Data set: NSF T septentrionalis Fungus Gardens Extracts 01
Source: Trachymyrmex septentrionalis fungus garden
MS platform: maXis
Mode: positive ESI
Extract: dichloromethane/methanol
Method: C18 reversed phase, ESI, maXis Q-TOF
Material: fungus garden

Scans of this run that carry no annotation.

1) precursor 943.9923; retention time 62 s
467.026 7
489.482 11
502.977 11
512.076 6
557.947 11
571.104 12
639.957 6
693.838 6
709.089 16
712.457 10
715.926 6
730.815 8
761.017 9
801.787 6
824.334 3
923.008 5
943.997 100

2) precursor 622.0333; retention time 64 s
313.053 6
326.028 5
337.016 9
341.952 6
362.993 7
377.082 6
389.094 7
414.004 12
426.036 9
438.904 10
452.078 5
458.002 5
477.988 5
520.029 4
523.096 5
540.009 21
585.023 5
622.029 100

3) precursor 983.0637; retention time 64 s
338.089 16
458.047 11
486.017 11
613.871 16
625.198 12
651.507 19
651.894 19
678.036 12
692.066 14
698.878 24
746.928 12
750.638 10
798.421 12
808.725 12
866.129 11
893.982 11
922.011 100
923.045 12

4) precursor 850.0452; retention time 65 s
268.092 11
301.040 11
391.957 14
404.019 15
412.948 11
428.149 12
484.529 10
494.135 11
505.848 11
552.894 11
559.585 18
593.966 10
605.038 10
671.075 13
683.158 10
696.736 10
808.003 100
809.020 25

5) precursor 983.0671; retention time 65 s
224.095 6
301.001 9
544.477 9
574.857 9
583.994 10
599.065 7
658.409 9
675.968 9
677.808 10
738.016 12
743.158 8
768.042 8
786.058 8
886.829 8
898.010 8
907.617 7
922.006 100
923.003 17

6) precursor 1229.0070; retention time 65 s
306.243 10
311.159 9
430.168 12
797.409 12
824.014 10
836.847 12
866.947 16
883.858 10
919.217 10
949.338 14
955.790 15
962.419 11
967.390 10
975.905 9
984.864 11
1043.975 14
1070.708 12
1229.006 100

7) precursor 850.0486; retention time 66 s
312.192 7
389.159 7
436.893 11
513.053 6
547.780 6
561.019 5
568.917 6
578.928 8
628.761 5
696.001 6
696.911 6
732.862 6
807.806 5
807.998 100
808.189 12
809.010 15
809.995 8
816.248 7

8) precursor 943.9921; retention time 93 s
423.308 11
487.108 12
516.024 10
572.916 12
580.902 13
597.816 18
605.490 14
627.026 11
648.524 13
648.970 14
649.338 12
650.395 11
697.041 13
713.945 13
726.570 10
756.029 12
798.055 11
943.986 100

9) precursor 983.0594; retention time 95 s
254.027 14
297.018 9
298.101 9
447.033 10
463.159 10
547.903 14
553.977 8
610.979 11
644.417 10
677.979 9
694.758 9
739.419 9
807.133 11
922.016 100
922.985 20
923.060 16
923.975 9
924.043 13

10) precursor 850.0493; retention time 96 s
209.083 9
297.134 7
301.970 8
327.143 7
377.186 8
443.949 8
474.104 8
497.977 7
508.972 8
564.930 9
580.837 8
609.000 11
646.802 9
659.036 7
670.001 8
695.981 7
807.999 100
809.003 13

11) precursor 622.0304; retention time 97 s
265.937 7
273.075 10
314.968 8
339.233 9
374.840 11
412.063 10
420.995 7
425.118 10
426.075 7
429.016 8
433.028 10
455.985 9
457.132 8
462.075 7
481.040 8
540.005 30
540.996 12
622.030 100

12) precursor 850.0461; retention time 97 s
199.131 7
430.926 9
500.904 11
529.844 7
568.990 9
592.813 10
593.966 7
600.123 9
616.832 7
623.117 8
634.733 7
636.983 8
656.136 8
676.002 18
720.885 7
808.007 100
809.019 21
809.999 9

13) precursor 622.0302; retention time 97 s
268.030 11
329.950 8
336.975 8
357.039 10
373.359 9
373.975 10
416.953 7
453.015 8
477.983 15
506.072 9
527.771 9
539.999 17
540.034 19
550.773 8
558.019 20
562.728 9
581.973 9
622.024 100

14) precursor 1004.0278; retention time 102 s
507.053 19
534.535 17
592.012 13
600.679 10
626.082 11
654.977 11
679.971 15
728.409 12
760.898 15
765.700 14
784.515 12
794.973 11
822.812 17
890.741 17
943.986 100
945.025 11
945.987 9
958.831 9

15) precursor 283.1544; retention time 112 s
164.914 32
177.055 32
190.091 32
205.072 30
205.125 34
213.129 36
219.137 41
225.023 52
233.039 33
241.048 37
243.173 35
247.262 32
249.085 33
262.980 32
264.122 31
266.145 35
281.131 32
283.151 100

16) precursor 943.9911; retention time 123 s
327.175 7
548.013 9
549.910 6
554.951 5
594.948 6
621.798 8
626.124 6
661.998 7
674.951 6
728.005 7
731.931 8
744.958 9
753.455 7
762.952 14
766.037 6
779.467 6
922.016 8
943.998 100

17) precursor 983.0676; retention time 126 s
277.031 12
311.173 16
461.114 11
500.993 9
626.873 10
628.323 13
663.452 11
686.139 11
690.281 8
705.160 9
767.502 10
797.416 13
802.086 15
808.908 9
891.198 16
922.024 100
923.022 16
943.992 13

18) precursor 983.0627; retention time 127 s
315.164 9
320.087 10
528.711 13
532.583 10
573.779 8
689.954 8
710.945 12
713.993 8
730.932 12
731.738 11
732.799 19
743.793 17
763.000 8
765.472 12
771.844 7
799.604 11
922.005 100
923.002 30

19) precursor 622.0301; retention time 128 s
290.995 11
333.862 11
348.964 10
354.944 15
383.134 8
388.977 8
428.879 7
438.940 13
454.521 11
468.019 11
468.929 9
475.157 14
490.957 9
500.002 7
518.944 14
540.004 28
584.159 12
622.035 100

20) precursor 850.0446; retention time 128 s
314.923 12
332.180 15
339.160 9
366.711 12
445.961 10
490.810 14
553.982 12
584.866 19
606.770 10
608.983 9
618.034 12
622.492 12
654.855 9
671.086 9
716.979 15
721.039 10
808.004 100
809.020 11

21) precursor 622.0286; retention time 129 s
307.116 6
312.938 15
351.955 7
355.995 9
365.905 7
377.118 8
392.937 10
415.972 9
420.019 7
433.854 8
458.164 9
468.945 9
476.006 8
510.855 9
517.997 7
540.011 16
558.015 6
622.027 100

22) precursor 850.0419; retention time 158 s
301.076 12
305.101 12
458.930 8
480.039 9
494.116 14
549.005 7
566.445 11
588.134 8
604.928 10
618.504 8
621.133 9
629.126 10
646.540 8
732.179 8
755.130 9
808.006 100
809.005 13
847.143 8

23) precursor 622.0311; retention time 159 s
198.008 13
268.933 14
301.092 12
313.221 13
325.143 12
340.139 11
341.165 11
373.955 17
424.023 12
446.353 21
470.262 13
513.985 12
553.837 13
558.022 14
563.010 15
571.116 12
602.021 11
622.025 100

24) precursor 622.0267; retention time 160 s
269.076 6
269.140 7
273.019 5
287.079 8
341.150 6
367.155 5
371.958 5
385.277 6
413.992 6
419.111 6
459.051 5
469.071 7
478.021 6
488.152 5
523.046 7
540.011 12
558.019 13
622.028 100

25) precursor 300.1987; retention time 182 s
165.115 11
185.132 9
186.055 10
197.047 9
202.107 60
203.108 30
207.099 8
216.123 100
217.131 15
219.132 8
228.119 20
243.095 10
245.152 9
256.188 24
262.087 10
263.013 15
284.180 10
285.183 8

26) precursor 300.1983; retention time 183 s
179.115 14
185.011 11
202.106 77
203.113 22
216.126 100
217.129 41
219.177 12
233.069 14
235.131 17
241.051 11
242.137 36
256.186 17
258.928 13
263.028 22
266.185 14
280.213 11
282.248 15
284.186 13

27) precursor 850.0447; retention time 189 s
288.184 13
299.055 10
388.962 10
436.238 9
442.107 12
459.114 9
470.046 10
481.192 10
483.227 11
539.052 9
553.501 10
569.030 9
584.213 14
620.044 9
631.023 8
683.408 10
808.001 100
808.997 20

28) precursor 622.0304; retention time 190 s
221.050 10
277.101 7
323.111 10
338.202 7
354.176 8
365.152 8
367.934 7
388.145 8
391.137 8
409.173 7
441.043 8
447.016 11
455.143 7
480.147 8
484.558 9
540.015 8
557.994 13
622.029 100

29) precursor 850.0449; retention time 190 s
191.080 9
225.118 8
303.998 8
367.169 8
410.782 8
449.526 8
518.057 8
534.186 8
537.150 10
557.632 8
562.643 9
646.982 8
665.790 8
670.179 8
679.163 9
712.775 9
808.001 100
809.002 17

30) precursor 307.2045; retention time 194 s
182.087 16
189.093 16
195.038 17
204.179 21
213.086 14
216.122 100
231.128 19
238.149 16
248.048 22
263.005 17
273.045 16
285.014 20
288.166 18
289.054 12
292.974 13
295.061 16
305.157 23
305.301 13
